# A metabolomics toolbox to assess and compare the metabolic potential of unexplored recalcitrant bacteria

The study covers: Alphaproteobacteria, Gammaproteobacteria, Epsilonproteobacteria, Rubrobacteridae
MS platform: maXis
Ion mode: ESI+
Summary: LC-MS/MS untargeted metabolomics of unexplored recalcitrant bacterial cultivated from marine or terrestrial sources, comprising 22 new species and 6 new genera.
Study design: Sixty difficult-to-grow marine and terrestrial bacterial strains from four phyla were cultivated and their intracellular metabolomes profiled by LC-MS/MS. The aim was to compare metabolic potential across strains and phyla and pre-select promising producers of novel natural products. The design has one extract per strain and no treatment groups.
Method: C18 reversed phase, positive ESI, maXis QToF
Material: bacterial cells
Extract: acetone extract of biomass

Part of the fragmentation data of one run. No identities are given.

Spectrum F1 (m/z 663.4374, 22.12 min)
strong (>30%): 663.4361
weak (<5%): 226.9512

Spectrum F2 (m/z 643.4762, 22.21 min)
strong (>30%): 643.4764
medium (5-30%): 226.9531 265.9634 304.9738 640.9181 641.4207 641.9243

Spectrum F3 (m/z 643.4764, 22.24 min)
strong (>30%): 643.4758
medium (5-30%): 265.9636 641.4232
weak (<5%): 226.9520 641.9237

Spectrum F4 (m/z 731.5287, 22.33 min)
strong (>30%): 731.5280
weak (<5%): 226.9528 729.4794

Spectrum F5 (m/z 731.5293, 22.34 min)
strong (>30%): 731.5306
weak (<5%): 226.9516 729.4770

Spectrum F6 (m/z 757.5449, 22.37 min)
strong (>30%): 757.5458
medium (5-30%): 226.9513

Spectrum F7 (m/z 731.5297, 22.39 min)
strong (>30%): 731.5286
weak (<5%): 729.4741

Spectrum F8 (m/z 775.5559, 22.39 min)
strong (>30%): 775.5563
weak (<5%): 773.5135

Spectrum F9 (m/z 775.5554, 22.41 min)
strong (>30%): 775.5557
weak (<5%): 226.9525

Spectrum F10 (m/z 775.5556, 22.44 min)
strong (>30%): 775.5554
weak (<5%): 226.9529

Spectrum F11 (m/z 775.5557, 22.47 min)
strong (>30%): 775.5547

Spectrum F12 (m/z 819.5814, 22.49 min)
strong (>30%): 819.5812
weak (<5%): 226.9530

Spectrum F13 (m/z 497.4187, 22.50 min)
strong (>30%): 226.9522 497.4178
medium (5-30%): 90.9770 158.9644

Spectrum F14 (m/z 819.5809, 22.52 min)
strong (>30%): 819.5812

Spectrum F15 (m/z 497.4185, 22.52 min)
strong (>30%): 226.9523 497.4188
medium (5-30%): 90.9767 158.9643

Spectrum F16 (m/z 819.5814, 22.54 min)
strong (>30%): 819.5806

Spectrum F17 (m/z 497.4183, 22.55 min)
strong (>30%): 226.9519 497.4185
medium (5-30%): 90.9769 158.9642

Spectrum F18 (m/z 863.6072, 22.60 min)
strong (>30%): 863.6067
weak (<5%): 226.9519

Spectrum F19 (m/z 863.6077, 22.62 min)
strong (>30%): 863.6068

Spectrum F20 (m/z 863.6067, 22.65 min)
strong (>30%): 863.6078

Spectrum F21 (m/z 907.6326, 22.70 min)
strong (>30%): 907.6333
medium (5-30%): 839.7089 840.7133
weak (<5%): 90.9772

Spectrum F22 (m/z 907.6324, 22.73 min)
strong (>30%): 907.6336
medium (5-30%): 839.7074 840.7127
weak (<5%): 90.9772 226.9519 362.9260 430.9153

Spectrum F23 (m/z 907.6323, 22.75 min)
strong (>30%): 907.6321
medium (5-30%): 90.9769 839.7099 840.7115
weak (<5%): 158.9642 226.9512 362.9268 430.9126 595.3264

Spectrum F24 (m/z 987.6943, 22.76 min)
strong (>30%): 987.6947
medium (5-30%): 226.9526

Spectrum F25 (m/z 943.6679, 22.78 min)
strong (>30%): 943.6689
medium (5-30%): 90.9766 226.9524 401.9367
weak (<5%): 129.9873 265.9627 362.9275

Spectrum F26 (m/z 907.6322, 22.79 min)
strong (>30%): 907.6335
medium (5-30%): 90.9767 226.9521 362.9264 430.9150 839.7093 840.7127
weak (<5%): 158.9648 841.7200

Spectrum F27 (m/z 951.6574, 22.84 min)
strong (>30%): 951.6599
weak (<5%): 814.6979

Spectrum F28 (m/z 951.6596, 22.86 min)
strong (>30%): 951.6595
weak (<5%): 813.6947

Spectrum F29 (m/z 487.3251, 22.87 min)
strong (>30%): 487.3243 487.3617

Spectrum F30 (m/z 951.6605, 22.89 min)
strong (>30%): 951.6596
weak (<5%): 813.6901
